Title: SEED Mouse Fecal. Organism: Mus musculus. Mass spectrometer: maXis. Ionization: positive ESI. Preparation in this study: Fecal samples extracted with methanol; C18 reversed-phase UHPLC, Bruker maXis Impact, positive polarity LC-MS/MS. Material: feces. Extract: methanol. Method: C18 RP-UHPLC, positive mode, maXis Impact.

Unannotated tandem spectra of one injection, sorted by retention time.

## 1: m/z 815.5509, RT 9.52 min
strong (>30%): 815.5497
weak (<5%): 123.0399 137.0558 181.0806 195.0974 200.9501 336.9257 812.8472 813.5420 813.7166

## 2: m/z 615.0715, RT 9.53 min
strong (>30%): 615.0708
medium (5-30%): 123.0402 137.0549 181.0818 209.0753 237.1066 253.1014 295.1457 313.1578 612.3975

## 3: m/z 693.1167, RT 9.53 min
strong (>30%): 693.1179
weak (<5%): 123.0400 181.0802 207.0952 209.0770 216.9197 226.9488 235.1293 329.1522 691.4980

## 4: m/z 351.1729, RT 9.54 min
strong (>30%): 349.1790
medium (5-30%): 163.0708 181.0785 291.1518 293.1330 351.1765
weak (<5%): 123.0404 193.0815 221.1116 293.1686

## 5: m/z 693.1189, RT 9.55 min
strong (>30%): 693.1180
medium (5-30%): 123.0388
weak (<5%): 137.0585 195.0995 209.0769 226.9489 237.1058 255.1155 329.1512 691.4293

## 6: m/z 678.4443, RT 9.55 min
strong (>30%): 678.4429
medium (5-30%): 200.9492 675.4203 675.6776
weak (<5%): 123.0400 181.0806 195.0985 237.1077 336.9229 675.9333

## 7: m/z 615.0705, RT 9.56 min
strong (>30%): 615.0713
medium (5-30%): 123.0406 137.0545 181.0804 197.0760 329.1539 611.9092 613.3350 613.4653 613.5042

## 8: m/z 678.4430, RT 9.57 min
strong (>30%): 678.4423
medium (5-30%): 200.9489 675.4236 675.6777
weak (<5%): 123.0402 329.1500 336.9210 664.6682 675.9299 676.1768

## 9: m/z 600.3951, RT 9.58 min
strong (>30%): 600.3936
medium (5-30%): 123.0401 181.0815 197.0747 200.9500 226.9472 237.1076 239.1199 253.1343 597.3104

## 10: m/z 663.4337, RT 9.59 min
strong (>30%): 663.4331
weak (<5%): 123.0400 137.0545 181.0805 184.8872 221.1087 226.9469 313.1557 329.1517 660.5174

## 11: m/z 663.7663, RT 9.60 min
strong (>30%): 663.7667
medium (5-30%): 123.0399
weak (<5%): 137.0555 181.0806 195.0961 197.0764 226.9478 237.1059 252.8725 329.1539

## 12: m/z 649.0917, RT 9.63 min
strong (>30%): 649.0913
medium (5-30%): 181.0803
weak (<5%): 123.0392 137.0552 195.0934 235.1304 255.1190 329.1522 647.4444 647.5128

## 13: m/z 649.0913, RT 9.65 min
strong (>30%): 649.0911
medium (5-30%): 123.0399
weak (<5%): 181.0824 195.0970 197.0747 237.1042 295.1459 311.1394 647.4414 647.5113

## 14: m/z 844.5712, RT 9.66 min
strong (>30%): 844.5689
weak (<5%): 123.0385 195.0972 200.9470 211.0918 251.1239 819.5256 819.8607 820.1926 820.5336

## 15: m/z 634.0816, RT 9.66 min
strong (>30%): 634.0800
medium (5-30%): 226.9474 329.1535 631.4036 631.6499 631.9009 632.1550
weak (<5%): 123.0381 181.0795 631.5139

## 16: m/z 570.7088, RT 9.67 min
strong (>30%): 570.7079
medium (5-30%): 123.0408 137.0554 195.0968 197.0742 200.9481
weak (<5%): 181.0801 209.0759 295.1446 329.1497

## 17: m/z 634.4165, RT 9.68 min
strong (>30%): 634.4155
medium (5-30%): 631.3987 631.6495 631.8990
weak (<5%): 123.0397 195.0971 226.9467 255.1167 329.1501 632.1514

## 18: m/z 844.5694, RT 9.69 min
strong (>30%): 844.5696
weak (<5%): 123.0379 226.9507 253.1015 819.5323 819.8633 820.1942 820.5313 842.5429 843.0672

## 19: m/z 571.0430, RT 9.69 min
strong (>30%): 571.0431
medium (5-30%): 123.0398 137.0551 181.0809 193.0821 195.0973 197.0746 200.9504 253.1017 569.3075

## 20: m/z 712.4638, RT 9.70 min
strong (>30%): 712.4638
medium (5-30%): 123.0397
weak (<5%): 137.0566 181.0801 195.0982 197.0751 200.9479 209.0766 253.0997 311.1440

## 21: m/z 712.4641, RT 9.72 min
strong (>30%): 712.4630
weak (<5%): 123.0398 179.0639 181.0829 193.0816 197.0744 200.9481 237.1060 255.1131 369.1763

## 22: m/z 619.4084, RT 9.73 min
strong (>30%): 539.9978 619.4056
medium (5-30%): 123.0395 331.9452 393.9653 413.9727 415.9650 475.9880 477.9834 558.0087

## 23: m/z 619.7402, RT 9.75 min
strong (>30%): 539.9983 619.7388
medium (5-30%): 123.0399 393.9620 413.9696 415.9653 455.9807 475.9832 477.9850 558.0057

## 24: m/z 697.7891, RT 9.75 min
strong (>30%): 697.7877
medium (5-30%): 123.0403
weak (<5%): 137.0559 181.0814 209.0732 226.9464 255.1180 679.4258 694.9590 695.4557

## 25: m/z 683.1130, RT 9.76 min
strong (>30%): 683.1127
medium (5-30%): 123.0399
weak (<5%): 137.0549 181.0818 195.0961 209.0746 237.1057 329.1524 668.1738 680.4299

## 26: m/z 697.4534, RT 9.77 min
strong (>30%): 697.4524
medium (5-30%): 123.0387 226.9481
weak (<5%): 137.0557 181.0819 197.0734 237.1052 679.1790 695.2104 695.3220

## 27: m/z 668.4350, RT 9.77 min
strong (>30%): 668.4357
medium (5-30%): 123.0406 181.0792 226.9461
weak (<5%): 195.0964 197.0765 237.1073 271.1060 311.1381 311.2848

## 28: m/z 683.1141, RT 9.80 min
strong (>30%): 683.1127
medium (5-30%): 123.0405
weak (<5%): 137.0539 163.0685 181.0792 195.0961 197.0759 255.1163 668.1703 680.4467

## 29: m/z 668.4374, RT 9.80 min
strong (>30%): 668.4375
weak (<5%): 123.0394 137.0546 158.9603 181.0798 195.0973 197.0750 226.9483 255.1156 311.2900

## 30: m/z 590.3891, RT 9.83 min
strong (>30%): 587.5389 588.5429 590.3895
weak (<5%): 123.0408 137.0542 195.0957 252.8737 255.1161 529.4476 588.4506
